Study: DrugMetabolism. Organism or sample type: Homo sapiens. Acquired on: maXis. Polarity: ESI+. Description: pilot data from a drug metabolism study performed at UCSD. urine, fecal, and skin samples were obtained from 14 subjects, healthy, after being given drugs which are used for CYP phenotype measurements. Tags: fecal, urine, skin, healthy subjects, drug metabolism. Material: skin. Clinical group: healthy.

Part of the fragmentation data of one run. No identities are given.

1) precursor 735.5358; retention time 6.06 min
101.0930;53
108.0811;100
117.0862;45
137.1043;59
175.1336;77
195.1495;45
204.1529;78
233.1736;65
291.2167;50
496.3313;45

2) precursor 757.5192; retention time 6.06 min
117.0841;3
207.1509;3
337.1025;6
349.2603;4
409.2662;2
445.2221;3
754.5259;3
755.0551;3
755.5692;6
757.5173;100

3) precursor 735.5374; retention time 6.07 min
99.0749;41
108.0814;72
117.0869;98
137.1050;57
157.1191;36
175.1286;87
204.1501;35
233.1743;100
262.1959;50
291.2220;35

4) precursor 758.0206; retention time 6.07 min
115.0712;3
117.0887;7
331.2331;3
337.1067;4
338.1051;4
754.5576;3
755.5936;7
756.0417;3
756.5142;14
758.0201;100

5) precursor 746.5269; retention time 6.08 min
117.0863;97
186.1235;77
215.1413;45
244.1670;39
273.1865;52
389.2523;48
447.2956;45
563.3808;43
737.4984;51
744.8384;100

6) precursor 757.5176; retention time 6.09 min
175.1335;4
215.1441;4
233.1769;3
337.1070;5
447.3183;3
754.5511;4
755.0442;4
755.5054;4
755.5903;6
757.5159;100

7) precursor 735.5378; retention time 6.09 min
87.0389;33
108.0807;50
117.0874;94
118.0897;34
137.1035;68
166.1280;51
175.1311;100
233.1731;93
262.1924;47
320.2419;31

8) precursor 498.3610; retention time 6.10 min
315.2201;15
457.5198;15
466.3419;100
466.8393;67
467.3373;64
467.8372;15
468.3362;24
475.8533;16
477.3523;15
495.4039;30

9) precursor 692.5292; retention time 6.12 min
89.0614;53
217.1804;39
236.1679;39
273.1787;52
343.3074;53
672.5190;81
673.0112;42
689.4941;100
689.7541;49
690.4981;45

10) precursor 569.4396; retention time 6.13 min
253.1107;16
291.7242;12
314.2993;11
484.3439;11
542.6443;12
566.4435;14
567.3038;11
567.3787;12
567.4235;16
569.4409;100

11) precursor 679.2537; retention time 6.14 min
157.1189;2
177.1080;2
217.1802;2
337.1064;43
338.1085;8
365.1367;100
366.1382;22
367.1353;3
675.4927;3
677.4877;5

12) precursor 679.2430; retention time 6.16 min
123.1155;2
175.1333;2
254.1445;2
337.1048;50
338.1058;11
365.1363;100
366.1422;28
367.1349;3
496.8141;3
677.4929;10

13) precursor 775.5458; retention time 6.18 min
117.0881;79
175.1305;50
186.1219;56
215.1436;100
273.1846;40
331.2304;40
337.1042;58
447.2983;40
563.3775;36
771.5640;35

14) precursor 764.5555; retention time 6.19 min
108.0814;32
115.0711;27
117.0879;100
137.1030;47
166.1252;55
175.1320;82
204.1510;26
215.1623;26
233.1742;51
291.2166;33

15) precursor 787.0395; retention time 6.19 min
365.1376;23
366.1440;7
570.5046;5
783.5364;12
783.5951;21
783.8713;12
784.2127;14
784.5652;13
785.0618;6
787.0384;100

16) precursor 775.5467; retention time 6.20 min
99.0776;55
117.0870;100
157.1175;53
186.1224;65
215.1456;77
233.1746;47
244.1656;53
273.1871;76
302.2078;68
447.2943;73

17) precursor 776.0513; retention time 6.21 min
117.0864;46
175.1322;44
186.1207;49
215.1437;100
244.1653;33
273.1887;54
331.2219;43
389.2519;47
447.2946;57
505.3338;33

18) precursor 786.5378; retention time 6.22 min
365.1339;5
604.5286;3
783.5405;12
783.5953;9
783.8790;10
784.0499;3
784.2040;10
784.5483;10
784.6053;7
786.5404;100

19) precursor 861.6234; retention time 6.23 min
179.1013;7
311.2924;14
403.2407;6
423.3690;8
786.5616;9
857.5638;12
857.6534;15
858.5158;10
859.5762;8
861.6280;100

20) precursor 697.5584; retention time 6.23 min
117.0862;16
262.2534;47
263.2633;10
337.1084;11
518.4893;22
519.4965;15
694.1202;10
695.4665;12
695.5441;38
697.5552;100

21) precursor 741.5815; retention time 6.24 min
166.1263;7
267.2013;7
299.0563;10
352.2236;7
380.2473;9
429.2790;11
438.2931;12
583.3786;8
739.5663;45
741.5869;100

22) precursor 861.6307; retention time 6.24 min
115.0706;11
166.1172;18
283.2668;10
517.3733;10
857.6622;16
857.7988;10
857.9970;11
858.6371;22
859.5721;19
861.6237;100

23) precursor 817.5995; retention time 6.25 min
101.0945;8
117.0871;24
159.1305;7
233.1693;8
337.1048;13
813.6223;7
814.5869;10
815.5650;10
815.8328;7
817.6008;100

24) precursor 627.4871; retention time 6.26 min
159.1081;5
244.9250;4
266.2486;4
623.0493;5
624.0354;100
624.9686;4
625.0328;17
625.4378;7
625.4966;8
627.4807;45

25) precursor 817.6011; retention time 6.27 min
118.0872;9
123.0368;6
175.1317;9
233.1706;12
337.1058;18
355.0679;6
813.6211;7
815.5642;28
816.0680;17
817.5997;100

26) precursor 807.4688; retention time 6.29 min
213.1503;7
244.1624;11
302.2050;7
337.1073;100
338.1126;25
493.3419;6
494.3921;7
619.4077;8
641.5377;7
803.5480;7

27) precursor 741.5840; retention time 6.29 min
157.0996;12
221.0794;6
415.0488;7
467.3066;6
467.8087;10
612.4097;7
738.5527;8
738.5955;6
739.5635;32
741.5864;100

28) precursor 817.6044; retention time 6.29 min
87.0403;14
117.0849;16
233.1789;11
337.0995;16
338.1118;11
409.7612;10
815.5574;41
816.0445;22
816.0934;10
817.5974;100

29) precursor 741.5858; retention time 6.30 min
117.0832;7
247.8281;8
299.0578;16
417.1933;8
433.2980;8
438.7850;8
497.8343;9
686.8251;11
739.5729;28
741.5845;100

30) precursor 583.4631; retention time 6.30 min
161.1291;11
164.0820;7
189.1038;15
395.3690;31
396.3565;12
431.2128;9
558.0135;18
581.4018;14
581.4590;14
583.4582;100
